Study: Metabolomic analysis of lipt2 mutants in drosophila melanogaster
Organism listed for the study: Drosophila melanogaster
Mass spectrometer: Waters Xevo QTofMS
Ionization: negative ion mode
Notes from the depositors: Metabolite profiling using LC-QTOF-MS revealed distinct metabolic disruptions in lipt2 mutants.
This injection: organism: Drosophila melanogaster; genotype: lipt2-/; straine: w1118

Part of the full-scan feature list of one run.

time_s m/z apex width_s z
1083 209.001 7.1e0 6 -
1083 616.906 5.1e0 6 -
1083 253.929 2.0e0 6 -
1084 291.988 1.4e1 8 -
1084 112.984 1.2e1 6 -
1084 179.015 1.7e1 14 -
1084 157.995 1.0e1 6 -
1084 130.963 6.5e0 4 -
1084 160.920 3.0e0 8 -
1085 134.866 8.1e0 8 -
1086 132.945 2.3e1 8 -
1086 244.970 2.0e1 6 -
1086 232.973 1.2e1 5 -
1086 114.058 6.1e0 16 -
1086 207.933 5.8e0 3 -
1086 170.827 4.1e0 5 -
1086 116.972 2.4e1 24 -
1086 108.898 1.0e1 8 -
1086 440.919 3.0e0 5 -
1087 223.014 1.3e1 6 -
1088 216.924 1.7e1 6 -
1088 110.895 7.1e0 8 -
1088 422.911 8.1e0 7 -
1088 340.939 7.1e0 5 -
1088 263.043 5.1e0 4 -
1089 204.899 4.1e0 3 -
1091 157.992 9.0e0 6 -
1091 474.911 5.1e0 4 -
1091 170.910 3.0e0 6 -
1091 330.887 2.0e0 7 -
1091 316.898 4.1e0 6 -
1091 329.966 3.0e0 6 -
1093 158.992 1.6e1 8 -
1093 134.944 1.2e1 8 -
1093 102.956 1.0e1 11 -
1093 398.901 6.3e0 6 -
1093 173.964 4.1e0 6 -
1094 249.980 1.8e1 14 -
1094 218.917 1.0e1 7 -
1094 92.930 7.1e0 5 -
